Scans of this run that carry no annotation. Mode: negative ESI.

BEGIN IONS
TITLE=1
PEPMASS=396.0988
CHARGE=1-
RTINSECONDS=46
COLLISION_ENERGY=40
79.9651 16
91.9299 46
102.8785 14
106.9939 16
107.9249 44
165.9670 100
175.9517 48
308.1834 16
323.1120 15
END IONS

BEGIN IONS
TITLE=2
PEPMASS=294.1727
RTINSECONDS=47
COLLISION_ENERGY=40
71.0123 7
178.0947 5
193.1183 6
206.1267 8
220.1468 11
221.1512 66
222.1580 100
236.1058 20
237.1091 67
END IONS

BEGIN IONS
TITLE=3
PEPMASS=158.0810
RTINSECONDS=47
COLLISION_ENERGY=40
58.0283 16
99.9244 4
102.9874 25
114.0912 5
115.9194 100
116.0705 20
130.9825 27
140.0705 4
141.8891 5
158.0810 10
END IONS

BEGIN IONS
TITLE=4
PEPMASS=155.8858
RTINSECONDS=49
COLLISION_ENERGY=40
58.0282 2
84.0439 2
85.0281 1
96.9584 1
97.0283 1
104.8918 1
127.9818 1
138.0544 1
139.8909 8
155.8860 100
END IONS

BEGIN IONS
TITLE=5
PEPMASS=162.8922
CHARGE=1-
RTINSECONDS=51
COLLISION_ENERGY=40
92.9943 4
116.9193 3
116.9274 1
118.9229 3
118.9911 1
119.0490 1
142.9235 2
142.9920 2
145.8896 6
162.8925 100
END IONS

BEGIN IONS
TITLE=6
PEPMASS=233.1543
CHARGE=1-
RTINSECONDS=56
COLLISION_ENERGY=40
116.9945 2
144.9895 2
157.8840 1
158.8922 4
164.9954 2
192.9904 2
200.9397 2
201.9813 1
212.9972 3
233.1549 100
END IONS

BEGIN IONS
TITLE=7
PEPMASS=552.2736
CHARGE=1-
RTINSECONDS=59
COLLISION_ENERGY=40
59.0123 10
69.0932 14
78.9575 61
140.0105 25
155.8408 6
196.0379 12
242.0447 23
283.2416 58
302.0540 8
327.2334 100
END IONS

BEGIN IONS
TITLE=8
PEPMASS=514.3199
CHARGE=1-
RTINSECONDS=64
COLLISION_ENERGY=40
152.9946 6
158.0261 9
159.1654 7
168.8961 5
177.9353 5
281.2490 100
288.6889 7
348.0128 6
514.3209 27
END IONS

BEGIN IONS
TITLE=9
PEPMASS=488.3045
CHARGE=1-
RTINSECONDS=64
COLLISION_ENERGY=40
78.9574 12
152.9941 10
158.0262 12
255.2331 100
339.2016 10
488.3045 34
END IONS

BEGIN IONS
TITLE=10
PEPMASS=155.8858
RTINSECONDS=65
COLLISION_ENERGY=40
58.0283 3
70.0124 2
84.0439 3
85.0280 2
139.8909 11
155.8860 100
END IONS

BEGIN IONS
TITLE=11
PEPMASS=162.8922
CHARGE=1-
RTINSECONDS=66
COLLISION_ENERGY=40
92.9890 1
92.9943 4
116.9195 3
116.9273 1
118.9228 4
118.9913 1
142.9237 2
142.9920 2
145.8896 6
162.8925 100
END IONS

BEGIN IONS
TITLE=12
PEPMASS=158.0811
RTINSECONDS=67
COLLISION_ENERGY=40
58.0283 22
99.9241 5
102.9873 7
114.0911 8
115.9194 100
116.0705 27
130.9824 6
140.0706 6
141.8894 8
158.0814 10
END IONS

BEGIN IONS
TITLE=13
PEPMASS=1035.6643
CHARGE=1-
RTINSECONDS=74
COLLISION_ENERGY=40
78.9574 12
224.0683 7
255.2334 93
480.3095 100
540.3308 9
END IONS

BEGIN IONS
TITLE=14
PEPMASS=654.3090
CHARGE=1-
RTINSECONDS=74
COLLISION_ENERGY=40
115.9194 100
116.9271 4
130.9823 9
158.9746 40
END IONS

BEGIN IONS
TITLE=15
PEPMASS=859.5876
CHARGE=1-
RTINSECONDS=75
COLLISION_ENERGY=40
115.9194 100
158.9744 20
END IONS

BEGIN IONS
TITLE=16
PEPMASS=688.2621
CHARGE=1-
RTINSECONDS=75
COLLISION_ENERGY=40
78.9574 8
90.9320 100
105.9193 12
146.9226 23
192.9281 18
286.7903 12
373.3024 10
522.9692 9
END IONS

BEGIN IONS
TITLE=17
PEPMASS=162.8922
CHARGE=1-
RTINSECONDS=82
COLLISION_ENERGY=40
92.9943 5
116.9196 3
116.9270 1
118.9229 2
118.9914 2
142.9239 2
142.9916 3
145.8897 6
162.8925 100
END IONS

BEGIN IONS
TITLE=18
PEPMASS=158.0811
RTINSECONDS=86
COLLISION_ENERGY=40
58.0283 21
98.0597 6
114.0913 7
115.9194 100
116.0704 31
116.9269 5
140.0703 5
141.8893 6
158.0813 10
END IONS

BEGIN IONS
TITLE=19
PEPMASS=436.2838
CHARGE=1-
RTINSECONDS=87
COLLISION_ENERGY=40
78.9575 100
140.0104 23
196.0370 26
239.2380 25
375.2303 6
436.2839 96
END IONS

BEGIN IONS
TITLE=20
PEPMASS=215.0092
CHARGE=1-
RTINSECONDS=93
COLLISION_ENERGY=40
114.9326 1
144.0080 18
166.9915 2
171.0191 2
172.0026 1
182.8590 20
194.9867 1
195.0050 1
197.8561 3
215.0097 100
END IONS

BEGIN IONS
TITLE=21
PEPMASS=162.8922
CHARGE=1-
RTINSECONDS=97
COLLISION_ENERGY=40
70.0138 1
92.9943 4
116.9196 3
116.9268 1
118.9228 3
118.9912 2
142.9242 2
142.9922 3
145.8895 7
162.8926 100
END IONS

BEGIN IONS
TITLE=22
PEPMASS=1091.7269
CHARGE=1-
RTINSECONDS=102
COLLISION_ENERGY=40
78.9575 14
224.0692 6
283.2641 79
508.3407 100
568.3610 8
END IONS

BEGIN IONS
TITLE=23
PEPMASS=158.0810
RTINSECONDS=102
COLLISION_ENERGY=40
58.0283 17
114.0911 6
115.9194 100
116.0704 20
140.0705 4
158.0814 8
END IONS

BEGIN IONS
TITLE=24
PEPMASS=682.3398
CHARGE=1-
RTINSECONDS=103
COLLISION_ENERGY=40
115.9194 100
158.9746 38
END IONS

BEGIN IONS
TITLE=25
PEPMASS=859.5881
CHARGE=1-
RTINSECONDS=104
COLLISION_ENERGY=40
115.9194 100
158.9745 23
595.8894 4
END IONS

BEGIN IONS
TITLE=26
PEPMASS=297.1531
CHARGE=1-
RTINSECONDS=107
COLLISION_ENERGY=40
183.0113 66
184.0194 4
197.0268 7
216.0097 3
297.1532 100
END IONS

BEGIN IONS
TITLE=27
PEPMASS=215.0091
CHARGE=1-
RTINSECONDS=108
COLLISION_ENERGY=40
116.9269 3
116.9947 1
128.9944 2
144.0081 13
166.9914 2
171.0191 3
182.8589 22
194.9867 3
197.8555 3
215.0097 100
END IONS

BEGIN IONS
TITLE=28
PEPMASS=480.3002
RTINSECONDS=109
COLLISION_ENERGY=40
78.9575 17
140.0107 5
196.0374 10
283.2642 100
END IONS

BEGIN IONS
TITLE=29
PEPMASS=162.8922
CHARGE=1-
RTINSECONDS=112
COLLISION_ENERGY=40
91.0177 1
92.9944 7
116.9197 4
116.9268 1
118.9229 2
118.9914 2
142.9239 1
142.9917 2
145.8897 7
162.8926 100
END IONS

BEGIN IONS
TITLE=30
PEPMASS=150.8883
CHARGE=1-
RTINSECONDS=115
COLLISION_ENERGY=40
118.8984 100
150.8885 14
END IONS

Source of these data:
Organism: Mus musculus
Mass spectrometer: Thermo Q Exactive Plus Orbitrap
Study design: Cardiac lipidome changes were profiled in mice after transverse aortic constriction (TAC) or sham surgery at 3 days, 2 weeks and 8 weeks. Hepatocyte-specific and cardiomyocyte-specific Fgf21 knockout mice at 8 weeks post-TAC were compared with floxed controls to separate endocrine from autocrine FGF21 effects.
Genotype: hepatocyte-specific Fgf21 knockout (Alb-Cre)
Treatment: transverse aortic constriction
Time: 8 weeks post-surgery
Material: heart
Method: negative ion mode, reversed phase C18
Dataset: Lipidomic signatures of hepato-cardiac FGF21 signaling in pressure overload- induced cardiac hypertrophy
